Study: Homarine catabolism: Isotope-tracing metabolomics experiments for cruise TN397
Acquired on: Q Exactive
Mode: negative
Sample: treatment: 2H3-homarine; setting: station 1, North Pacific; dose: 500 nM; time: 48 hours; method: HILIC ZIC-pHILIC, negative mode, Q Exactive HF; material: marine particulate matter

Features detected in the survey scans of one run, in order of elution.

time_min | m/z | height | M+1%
1.15 | 137.0540 | 4.4e4 | -
1.18 | 172.0622 | 3.2e5 | -
1.18 | 119.0604 | 2.2e5 | -
1.18 | 95.0603 | 1.5e5 | -
1.18 | 117.0195 | 1.3e5 | -
1.18 | 213.0891 | 1.2e5 | -
1.18 | 196.0623 | 9.3e4 | -
1.18 | 147.0303 | 8.9e4 | -
1.18 | 201.0888 | 6.6e4 | -
1.18 | 218.1045 | 6.5e4 | -
1.18 | 151.0504 | 5.8e4 | -
1.18 | 135.0383 | 5.6e4 | -
1.18 | 137.0710 | 5.4e4 | -
1.18 | 178.0616 | 5.4e4 | -
1.18 | 119.0478 | 5.3e4 | -
1.18 | 237.0891 | 5.2e4 | -
1.18 | 134.0543 | 4.9e4 | -
1.18 | 172.0701 | 4.6e4 | -
1.18 | 179.0932 | 4.6e4 | -
1.18 | 134.8936 | 4.2e4 | -
1.18 | 165.0405 | 4.0e4 | -
1.19 | 93.0276 | 6.7e4 | -
1.19 | 178.0727 | 4.6e4 | -
1.21 | 68.0242 | 8.4e4 | -
1.21 | 105.9824 | 4.4e4 | -
1.22 | 265.1482 | 1.1e5 | -
1.22 | 211.0735 | 6.8e4 | -
1.22 | 115.0028 | 5.7e4 | -
1.24 | 298.9430 | 3.8e5 | -
1.24 | 61.0359 | 1.3e5 | -
1.25 | 351.0452 | 2.1e5 | -
1.25 | 337.0153 | 7.2e4 | -
1.25 | 99.0552 | 6.0e4 | -
1.25 | 401.0275 | 5.2e4 | -
1.25 | 200.0572 | 4.9e4 | -
1.27 | 227.2015 | 1.9e5 | -
1.27 | 365.0605 | 7.8e4 | -
1.27 | 329.0794 | 5.7e4 | -
1.29 | 287.0326 | 1.1e5 | -
1.29 | 78.9177 | 8.1e4 | -
1.30 | 301.0482 | 1.8e5 | -
1.30 | 239.1286 | 1.0e5 | -
1.30 | 267.1967 | 6.4e4 | -
1.30 | 91.0389 | 5.9e4 | -
1.30 | 139.9371 | 5.3e4 | -
1.32 | 269.2124 | 1.5e5 | -
1.32 | 315.0640 | 1.4e5 | -
1.32 | 274.0485 | 9.6e4 | -
1.32 | 225.1858 | 9.4e4 | -
1.32 | 353.0103 | 8.7e4 | -
1.32 | 214.0808 | 8.2e4 | -
1.32 | 168.9886 | 7.2e4 | -
1.32 | 197.1543 | 6.1e4 | -
1.33 | 293.1761 | 4.8e5 | 19
1.33 | 237.0355 | 1.7e5 | -
1.33 | 309.1709 | 1.5e5 | -
1.33 | 401.0880 | 1.3e5 | -
1.33 | 241.1445 | 9.9e4 | -
1.33 | 273.0028 | 9.3e4 | -
1.33 | 313.1812 | 9.1e4 | -
1.33 | 371.0774 | 5.5e4 | -
1.33 | 201.1491 | 4.5e4 | -
1.33 | 295.2277 | 4.3e4 | -
1.35 | 213.1857 | 8.3e4 | -
1.35 | 215.1650 | 6.9e4 | -
1.35 | 331.1916 | 6.1e4 | -
1.36 | 122.0349 | 5.0e5 | -
1.36 | 67.0289 | 3.6e5 | -
1.36 | 146.0714 | 2.5e5 | -
1.36 | 107.0369 | 1.9e5 | -
1.36 | 185.1541 | 1.9e5 | -
1.36 | 117.0196 | 1.1e5 | -
1.36 | 203.0132 | 1.0e5 | -
1.36 | 251.0513 | 1.0e5 | -
1.36 | 149.0824 | 8.5e4 | -
1.36 | 253.1446 | 8.1e4 | -
1.36 | 150.0300 | 6.6e4 | -
1.36 | 115.0138 | 5.0e4 | -
1.36 | 172.0702 | 4.8e4 | -
1.38 | 179.0708 | 1.4e5 | -
1.38 | 155.0354 | 1.1e5 | -
1.38 | 142.0401 | 1.0e5 | -
1.38 | 221.1545 | 9.6e4 | -
1.38 | 228.0888 | 7.4e4 | -
1.38 | 299.1652 | 6.5e4 | -
1.38 | 227.1046 | 4.9e4 | -
1.38 | 124.0587 | 4.5e4 | -
1.39 | 118.9915 | 5.3e5 | -
1.39 | 241.1809 | 8.2e4 | -
1.39 | 211.1334 | 5.9e4 | -
1.39 | 377.2332 | 5.3e4 | -
1.39 | 113.0232 | 4.1e4 | -
1.41 | 61.0175 | 4.0e5 | -
1.41 | 61.0271 | 1.1e5 | -
1.41 | 134.0543 | 4.8e4 | -
1.41 | 134.8936 | 4.4e4 | -
1.42 | 173.1176 | 3.0e5 | -
1.42 | 187.1334 | 1.4e5 | -
1.42 | 313.1447 | 1.1e5 | -
1.42 | 213.1494 | 8.6e4 | -
